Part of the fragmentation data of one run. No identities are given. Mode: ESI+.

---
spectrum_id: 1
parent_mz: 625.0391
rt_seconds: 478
mz_values: [623.0322,622.0291,558.0170,541.0075,540.0057,477.9890,475.9937,455.9875,415.9716,413.9768,393.9705,331.9526]
intensity_values: [0.16,1.00,0.04,0.01,0.11,0.04,0.02,0.02,0.02,0.01,0.02,0.01]

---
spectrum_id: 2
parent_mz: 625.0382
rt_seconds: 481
mz_values: [623.0319,622.0287,558.0165,541.0071,540.0059,477.9881,475.9941,455.9861,415.9709,413.9758,393.9690,351.9599,331.9536]
intensity_values: [0.18,1.00,0.04,0.02,0.11,0.04,0.02,0.02,0.02,0.01,0.02,0.01,0.01]

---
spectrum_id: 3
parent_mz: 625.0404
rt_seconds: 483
mz_values: [623.0322,622.0291,558.0161,541.0110,540.0057,477.9888,475.9940,455.9863,415.9718,413.9754,393.9704]
intensity_values: [0.17,1.00,0.04,0.01,0.10,0.04,0.02,0.02,0.01,0.01,0.02]

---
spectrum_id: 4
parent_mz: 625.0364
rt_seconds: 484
mz_values: [623.0325,622.0290,558.0158,541.0078,540.0056,477.9896,475.9926,455.9887,415.9711,413.9776,393.9697,331.9531]
intensity_values: [0.18,1.00,0.03,0.01,0.11,0.04,0.03,0.02,0.02,0.02,0.02,0.01]

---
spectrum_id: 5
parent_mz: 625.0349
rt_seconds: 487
mz_values: [623.0322,622.0292,558.0158,541.0082,540.0061,477.9887,475.9925,455.9874,415.9713,413.9753,393.9684,331.9535]
intensity_values: [0.17,1.00,0.04,0.02,0.11,0.04,0.02,0.02,0.01,0.02,0.02,0.01]

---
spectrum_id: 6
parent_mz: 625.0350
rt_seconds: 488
mz_values: [623.0320,622.0291,558.0159,541.0093,540.0060,477.9882,475.9935,455.9874,415.9707,413.9769,393.9712,331.9529]
intensity_values: [0.17,1.00,0.04,0.01,0.11,0.04,0.03,0.02,0.02,0.02,0.02,0.01]

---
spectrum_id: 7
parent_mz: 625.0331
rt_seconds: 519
mz_values: [623.0318,622.0289,558.0159,541.0048,540.0056,477.9894,475.9926,455.9861,415.9740,413.9786,393.9701,331.9527]
intensity_values: [0.17,1.00,0.04,0.01,0.11,0.04,0.02,0.02,0.02,0.01,0.02,0.01]

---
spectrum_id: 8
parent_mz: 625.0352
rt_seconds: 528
mz_values: [623.0325,622.0291,558.0177,541.0081,540.0064,477.9893,475.9928,455.9857,415.9720,413.9780,393.9700,331.9530]
intensity_values: [0.18,1.00,0.04,0.02,0.11,0.04,0.03,0.02,0.02,0.02,0.02,0.01]

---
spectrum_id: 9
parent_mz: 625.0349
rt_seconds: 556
mz_values: [623.0323,622.0291,558.0162,541.0085,540.0067,477.9897,475.9934,455.9869,415.9724,413.9770,393.9700,351.9588,331.9541]
intensity_values: [0.18,1.00,0.04,0.01,0.11,0.04,0.03,0.01,0.02,0.02,0.02,0.01,0.01]

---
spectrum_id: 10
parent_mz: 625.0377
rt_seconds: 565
mz_values: [623.0315,622.0291,558.0161,541.0087,540.0054,477.9897,475.9940,455.9866,415.9710,413.9766,393.9691,331.9527]
intensity_values: [0.17,1.00,0.03,0.01,0.11,0.04,0.02,0.02,0.01,0.01,0.02,0.01]

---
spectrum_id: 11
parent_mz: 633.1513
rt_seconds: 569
mz_values: [633.1497,357.0690,356.0668,300.0605,226.0460,223.0651]
intensity_values: [1.00,0.06,0.06,0.05,0.03,0.03]

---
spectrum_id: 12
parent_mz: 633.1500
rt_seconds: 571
mz_values: [633.1501,357.0692,355.0716,301.0558,225.0735]
intensity_values: [1.00,0.06,0.04,0.05,0.04]

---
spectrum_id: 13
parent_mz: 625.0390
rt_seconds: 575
mz_values: [623.0315,622.0288,558.0167,541.0075,540.0055,477.9887,475.9912,455.9865,415.9705,413.9770,393.9702,331.9538]
intensity_values: [0.18,1.00,0.04,0.01,0.11,0.04,0.02,0.02,0.02,0.02,0.02,0.01]

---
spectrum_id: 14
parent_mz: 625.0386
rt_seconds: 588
mz_values: [623.0319,622.0290,558.0169,541.0074,540.0051,477.9890,475.9925,455.9869,415.9717,413.9770,393.9705,351.9602,331.9531]
intensity_values: [0.17,1.00,0.04,0.01,0.12,0.04,0.03,0.02,0.02,0.02,0.02,0.01,0.01]

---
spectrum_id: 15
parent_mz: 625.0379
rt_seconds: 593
mz_values: [623.0314,622.0287,558.0157,541.0087,540.0058,477.9881,475.9934,455.9876,415.9732,413.9774,393.9704,351.9613,331.9532]
intensity_values: [0.18,1.00,0.04,0.02,0.12,0.04,0.02,0.02,0.01,0.02,0.03,0.01,0.01]

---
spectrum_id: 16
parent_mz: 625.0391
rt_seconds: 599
mz_values: [623.0315,622.0287,558.0164,541.0082,540.0055,477.9890,475.9939,455.9868,415.9728,413.9759,393.9696,331.9535]
intensity_values: [0.17,1.00,0.04,0.02,0.11,0.04,0.02,0.02,0.02,0.02,0.02,0.01]

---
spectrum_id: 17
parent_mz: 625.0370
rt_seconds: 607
mz_values: [623.0318,622.0291,558.0159,541.0091,540.0057,477.9892,475.9922,455.9875,415.9714,413.9770,393.9704,331.9544]
intensity_values: [0.17,1.00,0.04,0.01,0.10,0.04,0.02,0.02,0.01,0.02,0.02,0.01]

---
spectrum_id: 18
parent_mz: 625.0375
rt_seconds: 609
mz_values: [623.0320,622.0290,558.0165,541.0086,540.0062,477.9888,475.9925,455.9865,415.9729,413.9767,393.9704,331.9532]
intensity_values: [0.17,1.00,0.04,0.02,0.11,0.04,0.03,0.02,0.02,0.02,0.03,0.01]

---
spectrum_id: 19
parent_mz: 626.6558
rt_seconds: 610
mz_values: [625.0350,624.0355,623.0316,622.0323,560.0196,559.0190,542.0125,541.0069,540.0118,478.9919,477.9910,476.9957,456.9929,415.9742,394.9708,393.9710,332.9557,331.9506]
intensity_values: [0.07,0.62,1.00,0.04,0.03,0.06,0.05,0.17,0.04,0.05,0.05,0.04,0.03,0.03,0.05,0.02,0.03,0.02]

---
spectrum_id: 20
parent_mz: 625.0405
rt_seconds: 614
mz_values: [623.0315,622.0289,558.0164,541.0075,540.0062,477.9883,475.9934,455.9873,415.9716,413.9763,393.9700,331.9527]
intensity_values: [0.17,1.00,0.04,0.01,0.11,0.04,0.02,0.02,0.02,0.02,0.02,0.01]

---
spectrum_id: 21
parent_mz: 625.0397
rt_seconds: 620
mz_values: [623.0317,622.0292,558.0156,541.0085,540.0059,477.9891,475.9939,455.9868,415.9726,413.9754,393.9708,351.9594,331.9531]
intensity_values: [0.17,1.00,0.04,0.02,0.12,0.05,0.03,0.02,0.02,0.02,0.03,0.01,0.01]

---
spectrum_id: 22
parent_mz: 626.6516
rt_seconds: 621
mz_values: [625.0319,624.0342,623.0319,622.0234,559.0177,542.0081,541.0082,540.0042,479.9967,478.9940,477.9905,476.9971,475.9936,457.9841,456.9861,414.9756,394.9697,393.9700]
intensity_values: [0.08,0.67,1.00,0.04,0.07,0.06,0.16,0.04,0.02,0.06,0.04,0.03,0.03,0.02,0.04,0.03,0.03,0.03]

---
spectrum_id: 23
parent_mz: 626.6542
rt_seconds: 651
mz_values: [625.0345,624.0348,623.0321,622.0269,559.0209,542.0102,541.0098,540.0094,478.9917,477.9928,476.9955,456.9889,415.9735,394.9759,351.9605,332.9512,331.9503,247.9345]
intensity_values: [0.08,0.72,1.00,0.04,0.07,0.05,0.18,0.04,0.06,0.05,0.04,0.04,0.03,0.03,0.03,0.03,0.03,0.03]

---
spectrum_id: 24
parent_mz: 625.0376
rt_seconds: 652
mz_values: [623.0317,622.0289,558.0160,541.0084,540.0057,477.9894,475.9937,455.9879,415.9722,413.9771,393.9700,331.9541]
intensity_values: [0.17,1.00,0.04,0.02,0.12,0.04,0.03,0.02,0.02,0.02,0.02,0.01]

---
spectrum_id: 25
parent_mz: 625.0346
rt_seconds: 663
mz_values: [623.0322,622.0290,558.0171,541.0084,540.0062,477.9885,475.9937,455.9881,415.9719,413.9762,393.9697,351.9600,331.9524]
intensity_values: [0.18,1.00,0.04,0.01,0.12,0.05,0.03,0.02,0.02,0.02,0.02,0.01,0.01]

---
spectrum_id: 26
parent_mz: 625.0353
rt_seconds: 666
mz_values: [623.0321,622.0292,558.0158,541.0074,540.0058,477.9889,475.9937,455.9865,415.9717,413.9767,393.9704,351.9596,331.9536]
intensity_values: [0.17,1.00,0.04,0.02,0.12,0.05,0.03,0.02,0.02,0.02,0.03,0.01,0.01]

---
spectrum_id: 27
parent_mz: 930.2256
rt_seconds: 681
mz_values: [930.2278,373.0878,371.1017,358.0651,357.0687,356.0666,355.0713,301.0592]
intensity_values: [1.00,0.06,0.06,0.05,0.08,0.06,0.07,0.06]

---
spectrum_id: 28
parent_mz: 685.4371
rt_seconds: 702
mz_values: [685.4347,295.8932]
intensity_values: [1.00,0.03]

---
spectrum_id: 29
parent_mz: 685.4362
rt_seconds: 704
mz_values: [685.4358]
intensity_values: [1.00]

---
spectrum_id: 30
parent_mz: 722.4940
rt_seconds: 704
mz_values: [686.4390,685.4362,664.4576,663.4542,609.4002,608.3941,607.3923,552.3313,551.3300,497.2703,496.2711,495.2675,440.2209,439.2057]
intensity_values: [0.24,1.00,0.09,0.16,0.03,0.09,0.30,0.10,0.33,0.02,0.06,0.27,0.02,0.03]

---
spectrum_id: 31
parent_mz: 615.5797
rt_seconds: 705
mz_values: [615.5806]
intensity_values: [1.00]

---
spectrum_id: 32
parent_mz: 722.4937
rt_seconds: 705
mz_values: [686.4351,685.4358,664.4576,663.4549,608.3928,607.3893,552.3364,551.3311,496.2728,495.2641,439.2069,215.9978]
intensity_values: [0.26,1.00,0.05,0.15,0.12,0.28,0.17,0.24,0.10,0.17,0.05,0.05]

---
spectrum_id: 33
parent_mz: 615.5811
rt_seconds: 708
mz_values: [615.5801,615.4577]
intensity_values: [1.00,0.01]

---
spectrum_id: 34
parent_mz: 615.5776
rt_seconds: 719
mz_values: [615.5828,560.5168,559.5165]
intensity_values: [1.00,0.16,0.61]

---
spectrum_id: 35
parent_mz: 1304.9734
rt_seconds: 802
mz_values: [1304.9703,739.9643,713.9410,711.9531,705.9809,704.9620,703.9584,702.9704,701.9609,681.9686,622.0264,266.9093,253.9059,248.9001,246.8602,230.8891]
intensity_values: [0.14,0.03,0.03,0.10,0.04,0.05,0.50,0.18,1.00,0.02,0.05,0.03,0.03,0.03,0.03,0.03]

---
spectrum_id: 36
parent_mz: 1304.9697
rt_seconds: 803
mz_values: [1304.9679,739.9595,713.9435,711.9534,705.9730,704.9637,703.9626,702.9677,701.9616,622.0325,282.8809]
intensity_values: [0.15,0.02,0.03,0.05,0.03,0.06,0.42,0.15,1.00,0.05,0.04]

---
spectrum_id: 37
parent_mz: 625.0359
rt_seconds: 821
mz_values: [623.0322,622.0287,558.0164,541.0088,540.0057,477.9893,475.9930,455.9871,415.9710,413.9769,393.9699,331.9528]
intensity_values: [0.18,1.00,0.04,0.01,0.11,0.04,0.02,0.02,0.01,0.02,0.02,0.01]

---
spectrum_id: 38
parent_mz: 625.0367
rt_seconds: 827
mz_values: [623.0320,622.0287,558.0163,541.0083,540.0057,477.9891,475.9931,455.9866,415.9720,413.9762,393.9708,351.9590,331.9533]
intensity_values: [0.17,1.00,0.04,0.01,0.11,0.04,0.03,0.02,0.02,0.02,0.02,0.01,0.01]

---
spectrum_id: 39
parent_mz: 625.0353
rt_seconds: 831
mz_values: [623.0320,622.0292,558.0164,541.0087,540.0064,477.9895,475.9937,455.9874,415.9732,413.9771,393.9712,331.9538]
intensity_values: [0.18,1.00,0.04,0.01,0.11,0.04,0.02,0.02,0.02,0.02,0.02,0.01]

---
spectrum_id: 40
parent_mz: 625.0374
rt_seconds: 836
mz_values: [623.0322,622.0292,558.0168,541.0090,540.0067,477.9893,475.9938,455.9859,415.9720,413.9773,393.9705,351.9578,331.9527]
intensity_values: [0.17,1.00,0.04,0.02,0.12,0.05,0.03,0.02,0.02,0.02,0.03,0.01,0.01]

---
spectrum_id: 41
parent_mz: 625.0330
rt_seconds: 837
mz_values: [623.0316,622.0289,558.0166,541.0076,540.0058,477.9901,475.9933,455.9866,415.9715,413.9765,393.9704,331.9535]
intensity_values: [0.17,1.00,0.04,0.02,0.12,0.04,0.03,0.02,0.02,0.01,0.02,0.01]

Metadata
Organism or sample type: Camellia sinensis
Instrument: maXis
Method: C18 RP-UHPLC, maXis Impact HD, ESI positive
Brand: Charleston tea Plantation
Time: 240 minutes brewing
Extract: ethanol-water (9:1)
Material: brewed tea beverage
Strain: Green tea
Study: Sytem wide MS class 2018 Food group 5 tea
